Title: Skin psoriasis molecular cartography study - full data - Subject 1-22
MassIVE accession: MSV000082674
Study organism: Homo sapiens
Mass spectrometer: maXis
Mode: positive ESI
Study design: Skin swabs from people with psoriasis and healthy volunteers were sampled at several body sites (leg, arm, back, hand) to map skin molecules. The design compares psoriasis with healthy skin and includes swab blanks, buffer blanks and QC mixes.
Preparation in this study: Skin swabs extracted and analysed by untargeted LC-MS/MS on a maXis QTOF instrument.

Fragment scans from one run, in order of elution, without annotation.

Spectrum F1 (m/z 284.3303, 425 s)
s, 25-100%: 284.3307. m, 5-25%: 125.1007 171.1609 248.1437 265.2547 163.1451 265.1770 249.1123 239.0469 199.0648 139.1114 241.0983 273.0788 173.0753 247.2426 198.1515 199.1266 280.3372.

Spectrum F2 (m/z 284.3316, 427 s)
s, 25-100%: 284.3315. m, 5-25%: 195.1798 230.1443 275.1657 177.1661 167.1458 274.0917 104.0766 227.2013 248.2378 135.1171 123.1208 265.2483 267.1945 139.1138 149.1336 221.1502.

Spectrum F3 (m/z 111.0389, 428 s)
s, 25-100%: 88.0285 96.0210 100.0341.

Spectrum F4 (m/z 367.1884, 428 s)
s, 25-100%: 367.1871 365.2885 144.9297 101.0767 137.1349 334.2081 349.2820 282.1978 131.0852 165.0730 340.1252 113.0730. m, 5-25%: 348.3093 142.9368 257.0788 255.2080 311.1887 310.1480.

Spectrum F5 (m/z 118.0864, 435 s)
s, 25-100%: 118.0867. m, 5-25%: 108.5158.

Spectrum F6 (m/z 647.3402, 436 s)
s, 25-100%: 647.3374. m, 5-25%: 528.4017 209.1174 365.2385 122.0685 273.1803 609.4440 617.3264 627.4486 532.7350 253.1222 177.1155 245.1431 207.1729 431.2839 567.4446 594.7469 164.1316.

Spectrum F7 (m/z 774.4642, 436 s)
s, 25-100%: 677.4785 678.4772. m, 5-25%: 659.4759 679.5007 603.3493 521.2849 757.4302 677.6271 477.2581 666.4287 285.1705 486.3867 558.8761 674.5511 396.2606 491.3094 517.1220 741.4678.

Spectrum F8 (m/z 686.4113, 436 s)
s, 25-100%: 589.4266 590.4293. m, 5-25%: 283.2736 102.9458 591.4139 318.9972 393.2627 417.2192 460.3003 653.4268 605.4043 533.3729 571.4171 591.4590 592.4352 307.1962 384.4309 493.3297.

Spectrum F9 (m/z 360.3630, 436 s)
s, 25-100%: 360.3656 268.2989. m, 5-25%: 201.1514 125.0583 173.1169 188.9122 308.1726 267.1973 91.0683 227.0571 326.2708 209.2267 91.0512 153.1266 243.2047 291.1570 163.0738 229.1768.

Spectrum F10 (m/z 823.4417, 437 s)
s, 25-100%: 823.4442 723.5110. m, 5-25%: 425.2776 187.1023 189.1637 220.1341 157.0854 722.5088 186.0759 321.2096 337.1140 427.9177 579.3344 625.3691 703.4923 178.1675 292.2029 215.1485.

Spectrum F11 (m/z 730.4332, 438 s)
s, 25-100%: 633.4537 634.4519 629.4999 245.1432. m, 5-25%: 277.2169 278.1047 156.0779 196.1249 283.1650 693.4817 227.1280 391.2706 727.4821 257.1518 359.0646 455.3196 486.2378 337.1140.

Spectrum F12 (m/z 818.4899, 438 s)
s, 25-100%: 721.5063 722.5093. m, 5-25%: 335.1568 167.1122 346.0037 349.0364 407.0254 437.3077 95.0861 321.1562 153.0947 153.1266 210.1969 242.1209 441.2451 385.2890 374.2483 816.8635.
